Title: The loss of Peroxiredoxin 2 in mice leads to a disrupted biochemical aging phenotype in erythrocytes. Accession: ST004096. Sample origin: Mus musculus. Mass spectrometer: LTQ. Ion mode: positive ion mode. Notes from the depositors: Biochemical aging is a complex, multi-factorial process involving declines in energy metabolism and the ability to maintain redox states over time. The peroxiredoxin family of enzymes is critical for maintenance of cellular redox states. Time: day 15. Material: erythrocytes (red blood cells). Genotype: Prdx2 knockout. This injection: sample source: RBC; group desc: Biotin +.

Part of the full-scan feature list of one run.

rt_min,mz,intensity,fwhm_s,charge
4.75,113.4,1.0e4,7,-
4.75,468.1,8.4e3,6,-
4.75,416.3,7.4e3,4,-
4.75,618.2,3.4e4,2,-
4.75,606.9,3.3e4,3,-
4.75,755.8,3.2e4,2,1
4.75,766.6,2.9e4,3,-
4.75,598.0,2.8e4,2,-
4.75,616.3,2.4e4,3,-
4.75,428.1,8.5e3,2,-
4.75,517.0,7.9e3,2,-
4.75,434.2,6.3e3,6,-
4.76,610.3,4.1e4,2,-
4.76,758.1,2.1e4,2,1
4.76,779.7,1.4e4,1,-
4.76,764.0,1.0e4,2,-
4.76,510.3,7.5e3,3,-
4.76,512.1,6.9e3,3,-
4.77,783.5,5.9e4,2,1
4.77,528.2,5.5e4,2,1
4.77,533.4,4.6e4,2,-
4.77,777.7,4.2e4,2,-
4.77,789.7,2.2e4,3,-
4.77,520.5,1.9e4,3,-
4.77,413.3,1.4e4,5,-
4.77,774.6,1.3e4,3,-
4.77,455.0,1.1e4,2,-
4.77,524.8,8.9e3,3,-
4.77,637.5,4.5e4,1,-
4.77,307.2,4.4e4,2,-
4.77,633.4,4.4e4,2,-
4.77,795.0,4.2e4,1,1
4.77,649.7,4.2e4,3,-
4.77,799.8,3.8e4,2,-
4.77,534.7,3.5e4,2,1
4.77,624.5,3.2e4,2,-
4.77,537.1,1.1e4,5,-
4.77,380.3,7.6e3,11,-
4.78,642.3,4.3e4,3,-
4.78,315.2,4.1e4,2,-
4.78,546.8,3.7e4,3,-
4.78,159.2,2.4e4,2,-
4.78,532.5,2.2e4,2,-
4.78,544.0,1.6e4,2,-
4.78,791.2,1.3e4,3,-
4.78,798.2,1.2e4,2,-
4.78,809.4,1.0e4,2,-
4.78,360.8,9.9e3,4,-
4.78,818.8,7.6e3,4,-
4.78,381.0,7.3e3,4,-
4.79,821.8,5.9e4,2,-
4.79,645.7,4.6e4,2,-
4.79,650.6,4.2e4,3,-
4.79,811.1,3.9e4,2,-
4.79,412.0,3.6e4,10,-
4.79,813.2,2.7e4,2,-
4.79,260.1,2.5e4,3,-
4.79,820.7,1.6e4,1,-
4.79,436.0,8.4e3,9,-
4.79,403.7,7.7e3,2,-
4.79,663.2,6.1e4,2,-
4.79,562.6,3.9e4,2,-
4.79,833.5,2.8e4,3,-
4.79,552.6,2.4e4,2,-
4.79,559.3,2.4e4,2,-
4.79,333.2,1.4e4,4,-
4.79,447.0,9.3e3,2,-
4.80,272.2,4.4e4,2,-
4.80,835.4,3.6e4,2,-
4.80,843.9,3.1e4,1,-
4.80,560.1,3.0e4,1,-
4.80,266.2,2.7e4,2,-
4.80,563.3,2.5e4,2,-
4.80,824.3,1.9e4,2,-
4.80,555.6,1.5e4,2,-
4.80,840.8,1.4e4,3,-
4.80,415.5,1.2e4,2,-
4.80,495.3,6.0e3,4,-
4.81,855.9,4.8e4,2,1
4.81,877.3,4.5e4,2,-
4.81,378.1,8.1e3,4,-
4.81,582.2,5.0e4,2,-
4.81,695.4,3.8e4,2,-
4.81,156.1,8.2e3,3,-
4.82,724.8,5.9e4,3,-
4.82,599.9,5.4e4,2,-
4.82,870.6,3.0e4,2,-
4.82,811.6,2.8e4,2,-
4.82,885.1,1.9e4,2,-
4.82,525.2,1.7e4,5,-
4.82,423.2,1.1e4,2,-
4.82,521.9,9.1e3,4,-
4.82,348.2,6.7e3,3,-
4.83,596.1,4.3e4,3,-
4.83,921.6,2.1e4,3,-
4.83,611.5,6.0e4,3,-
4.83,300.2,5.0e4,2,-
4.83,746.7,4.4e4,2,-
4.83,282.2,4.1e4,2,-
4.83,747.6,3.5e4,2,-
4.83,537.2,3.4e4,1,-
4.83,890.7,1.7e4,3,-
4.83,939.9,1.2e4,2,-
4.84,789.6,5.9e4,2,-
4.84,642.8,5.8e4,3,-
4.84,643.7,5.7e4,2,-
4.84,936.3,5.6e4,2,-
4.84,760.2,5.1e4,2,-
4.84,543.3,5.0e4,2,1
4.84,756.6,4.0e4,2,-
4.84,748.0,3.6e4,3,-
4.84,526.0,1.3e4,5,-
4.84,529.1,1.1e4,3,-
4.85,765.4,5.8e4,2,-
4.85,636.5,5.1e4,3,-
4.85,793.3,4.5e4,3,-
4.85,550.6,4.3e4,2,-
4.85,566.5,4.2e4,2,-
4.85,634.4,3.8e4,4,-
4.85,553.0,2.2e4,2,-
4.85,560.2,2.1e4,4,-
4.85,952.4,8.3e3,2,-
4.85,554.4,6.8e3,4,-
4.85,775.7,6.0e4,2,-
4.85,670.3,5.9e4,3,-
4.85,672.3,5.6e4,1,-
4.85,578.5,4.8e4,3,1
4.85,812.1,4.0e4,15,-
4.85,559.6,3.9e4,2,-
4.85,133.1,2.3e4,92,-
4.85,126.2,1.1e4,2,-
4.86,590.3,4.9e4,3,-
4.86,811.1,4.5e4,2,-
4.86,823.1,4.0e4,1,-
4.86,698.7,3.5e4,2,-
4.86,572.3,3.4e4,3,1
4.86,684.8,2.8e4,2,-
4.86,692.5,2.3e4,4,-
4.86,804.1,2.2e4,2,-
4.86,786.2,2.2e4,4,-
4.86,810.3,1.7e4,8,-
4.86,826.8,1.0e4,3,-
4.86,501.3,7.8e3,4,-
4.87,840.8,5.7e4,2,-
4.87,597.3,4.1e4,3,-
4.87,705.4,3.8e4,3,-
4.87,688.3,3.7e4,3,-
4.87,591.2,3.5e4,2,-
4.87,694.8,3.1e4,2,-
4.87,459.3,2.9e4,2,-
4.87,598.0,2.9e4,2,-
4.87,672.9,2.0e4,2,-
4.87,836.2,2.0e4,5,1
4.87,838.4,1.4e4,2,-
4.88,733.0,4.1e4,1,-
4.88,622.1,3.5e4,2,-
4.88,602.1,3.0e4,3,-
4.88,699.6,2.6e4,3,-
4.88,655.8,2.6e4,3,-
4.88,288.2,5.9e4,2,-
4.88,657.9,1.7e4,2,1
4.88,662.4,1.6e4,2,-
4.89,563.4,1.3e4,4,-
4.89,193.1,1.7e4,11,-
4.89,460.3,1.1e4,3,-
4.89,366.3,9.1e3,5,-
4.89,509.8,6.2e3,3,-
4.90,404.1,4.8e4,2,-
4.90,410.7,3.6e4,4,-
4.90,423.3,2.4e4,3,-
4.90,176.1,2.1e4,20,-
4.90,630.7,7.3e3,2,-
4.91,405.1,2.3e4,2,-
4.91,603.2,6.8e3,3,-
4.92,218.1,5.6e4,3,-
4.92,371.3,1.9e4,2,-
4.92,652.1,1.1e4,3,-
4.92,805.8,6.9e3,3,-
4.92,156.2,6.3e3,4,-
4.92,550.4,7.9e3,4,-
4.92,122.3,7.6e3,7,-
4.92,648.5,7.5e3,3,-
4.92,517.9,6.5e3,4,-
4.92,864.4,6.4e3,2,-
4.93,467.0,6.4e3,4,-
4.93,108.1,6.0e3,10,-
4.94,503.3,4.5e4,3,1
4.94,332.1,3.6e4,2,-
4.94,333.1,2.2e4,2,-
4.94,266.2,2.0e4,5,-
4.94,526.2,1.2e4,3,-
4.94,651.2,1.1e4,2,-
4.94,473.5,1.0e4,3,-
4.94,639.5,8.8e3,3,-
4.94,591.4,5.8e4,2,1
4.94,586.2,5.7e4,2,1
4.94,402.3,4.3e4,3,-
4.94,235.2,2.3e4,20,-
4.94,386.2,2.2e4,2,-
4.94,436.0,1.4e4,4,-
4.94,524.4,1.2e4,5,-
4.94,381.3,1.2e4,4,-
4.94,569.2,7.9e3,2,-
4.94,597.3,6.5e3,4,-
4.95,403.2,4.7e4,2,-
4.95,408.4,2.6e4,5,-
4.95,361.2,2.3e4,3,-
4.95,635.4,2.0e4,3,-
4.95,474.3,1.3e4,3,-
4.95,948.1,1.2e4,1,-
4.95,473.3,1.1e4,5,-
4.95,107.2,7.7e3,13,-
4.95,741.6,6.7e3,3,-
4.96,630.2,2.7e4,2,-
4.96,444.0,1.8e4,3,-
4.96,679.5,1.1e4,7,-
4.96,479.2,9.3e3,5,-
4.96,509.9,8.8e3,3,-
4.96,519.1,7.3e3,6,-
4.96,345.1,5.1e4,2,-
4.96,352.2,3.8e4,2,-
4.96,389.2,3.5e4,2,-
4.96,351.2,2.3e4,2,-
4.96,675.2,6.7e3,3,-
4.97,533.7,9.7e3,2,-
4.97,144.2,9.6e3,11,-
4.97,594.4,8.5e3,3,-
4.97,511.0,7.5e3,3,-
4.97,486.2,6.8e3,9,-
4.97,485.3,6.5e3,6,-
4.97,806.6,6.1e3,3,-
4.98,658.1,7.9e3,3,-
4.98,696.2,6.4e3,3,-
4.98,604.4,6.3e3,2,-
4.98,509.2,6.2e3,4,-
4.99,467.3,1.3e4,4,-
4.99,638.4,1.1e4,7,-
4.99,706.2,9.1e3,6,-
4.99,646.5,8.4e3,6,-
4.99,652.5,7.8e3,5,-
4.99,576.2,2.5e4,3,-
4.99,524.1,1.6e4,3,-
4.99,612.2,1.2e4,4,-
4.99,525.0,1.1e4,9,-
4.99,568.3,8.1e3,4,-
4.99,508.3,7.8e3,4,-
4.99,704.2,7.3e3,2,-
5.00,523.0,2.2e4,3,-
5.00,500.3,2.0e4,3,1
5.00,113.2,1.4e4,14,-
5.00,146.2,1.1e4,7,-
5.00,506.3,9.5e3,8,-
5.00,678.2,9.1e3,4,-
5.00,540.1,7.8e3,7,-
5.00,521.2,7.6e3,6,-
5.00,833.1,7.2e3,3,-
5.00,486.4,7.1e3,4,-
5.00,725.9,7.1e3,2,-
5.01,606.3,3.4e4,8,1
5.01,242.2,2.1e4,12,-
5.01,578.4,1.2e4,6,1
5.01,472.2,1.1e4,3,-
5.01,469.1,9.0e3,7,-
5.02,517.3,2.5e4,1,-
5.02,512.1,2.3e4,4,-
5.02,505.4,1.7e4,4,-
5.02,465.3,1.3e4,3,-
5.02,466.4,7.8e3,6,-
5.02,631.4,7.5e3,6,-
5.02,700.2,6.5e3,3,-
5.02,617.2,6.5e3,4,-
5.02,507.4,6.2e3,6,-
5.02,437.2,3.4e4,2,-
5.02,431.3,3.0e4,2,-
5.02,513.1,1.4e4,2,-
5.02,627.4,8.4e3,3,-
5.03,672.6,1.4e4,4,-
5.03,485.4,1.0e4,6,-
5.04,630.9,1.0e4,2,-
5.04,480.1,1.0e4,5,-
5.04,481.4,1.0e4,4,-
5.04,613.1,8.2e3,3,-
5.04,636.3,7.8e3,3,-
5.04,816.8,6.9e3,3,-
5.04,553.3,6.2e3,4,-
5.04,372.3,6.1e4,2,-
5.04,326.3,5.0e4,2,-
5.04,243.2,4.2e4,3,-
5.04,714.7,1.9e4,3,-
5.04,628.2,1.2e4,7,1
5.04,566.4,9.4e3,3,-
5.04,140.2,8.4e3,11,-
5.04,721.4,7.0e3,4,-
5.04,125.1,6.9e3,9,-
5.04,493.5,6.6e3,3,-
5.05,644.3,2.9e4,3,1
5.05,350.3,2.7e4,2,-
5.05,690.5,2.4e4,3,-
5.05,691.4,2.2e4,2,1
5.05,689.6,1.8e4,3,-
5.05,462.2,1.1e4,2,-
5.05,590.3,1.1e4,4,-
5.05,640.3,7.1e3,6,-
5.05,598.3,6.5e3,8,-
5.05,524.4,6.3e3,4,-
5.06,605.4,5.2e4,2,-
5.06,556.2,4.2e4,3,1
5.06,561.4,4.1e4,3,1
5.06,649.4,3.9e4,2,-
5.06,600.2,3.8e4,2,1
5.06,688.3,2.4e4,2,-
5.06,693.4,2.3e4,3,1
5.06,717.4,1.4e4,3,-
5.06,510.7,1.1e4,5,-
5.06,554.6,6.8e3,5,-
5.06,214.2,4.2e4,2,-
5.06,384.2,3.1e4,2,-
5.06,686.3,2.6e4,2,1
5.06,222.2,1.6e4,14,-
5.06,583.2,1.1e4,2,-
5.06,482.3,9.9e3,5,-
5.06,539.3,9.6e3,6,-
5.06,536.2,8.2e3,11,-
5.06,744.6,7.0e3,3,-
5.07,172.3,4.2e4,58,-
5.07,238.3,1.6e4,2,-
5.07,546.2,1.4e4,7,-
5.07,665.3,1.1e4,3,-
5.07,719.9,9.1e3,3,-
5.07,704.6,9.0e3,4,-
5.07,457.2,8.1e3,10,-
5.07,582.3,6.7e3,6,-
5.08,412.3,5.6e4,2,-
5.08,286.1,5.5e4,2,-
5.08,237.2,4.8e4,3,-
5.08,337.2,4.7e4,3,-
5.08,834.8,4.5e4,9,-
5.08,255.2,3.9e4,11,-
5.08,858.8,2.0e4,5,-
5.08,718.1,1.7e4,3,-
5.08,308.2,1.6e4,10,-
5.08,571.3,1.5e4,7,-
5.08,712.7,1.2e4,4,-
5.08,661.4,1.0e4,2,-
5.08,800.4,9.3e3,4,-
5.08,903.9,8.9e3,3,-
5.08,737.3,8.3e3,4,-
5.08,738.3,8.2e3,7,-
5.08,424.4,6.0e4,2,1
5.08,835.2,2.7e4,6,-
5.08,294.2,2.2e4,12,-
5.08,695.4,2.1e4,3,-
5.08,719.3,1.4e4,4,-
5.08,708.6,1.2e4,6,-
5.08,744.1,9.4e3,4,-
5.08,537.2,9.1e3,6,-
5.08,496.2,8.7e3,5,-
5.08,631.2,8.1e3,2,-
5.09,460.2,4.8e4,3,-
5.09,830.7,3.5e4,3,-
5.09,372.3,3.2e4,2,-
5.09,378.2,2.6e4,4,-
5.09,405.3,2.1e4,6,-
5.09,502.2,2.0e4,4,-
5.09,866.6,1.8e4,2,-
5.09,763.6,1.6e4,2,-
5.09,728.1,1.2e4,4,-
5.09,487.5,9.0e3,3,-
5.09,732.2,8.2e3,8,-
5.09,720.8,6.1e3,4,-
5.10,854.1,5.8e4,2,-
5.10,558.3,4.2e4,2,1
5.10,586.0,4.0e4,1,-
5.10,453.3,3.9e4,5,-
5.10,832.9,2.8e4,2,-
5.10,528.2,2.8e4,5,1
5.10,488.2,2.5e4,2,-
5.10,852.9,2.3e4,2,-
5.10,515.4,1.7e4,3,1
5.10,663.6,1.7e4,2,-
5.10,523.1,1.5e4,7,-
5.10,788.5,1.3e4,4,-
5.10,524.1,1.3e4,3,-
5.10,495.3,1.0e4,6,-
5.10,497.1,9.2e3,3,-
5.10,827.5,9.2e3,6,-
5.10,813.3,5.3e4,2,-
5.10,165.0,4.1e4,97,-
5.10,614.2,3.5e4,1,-
5.10,563.4,2.6e4,4,-
5.10,295.2,2.4e4,12,-
5.10,564.5,2.0e4,3,-
5.10,828.4,1.8e4,2,-
5.10,543.3,1.5e4,4,-
5.10,806.8,1.2e4,6,1
5.10,128.3,8.8e3,2,-
5.10,670.3,7.8e3,5,-
5.11,330.1,5.3e4,7,-
5.11,834.4,3.9e4,5,-
5.11,335.2,3.1e4,11,-
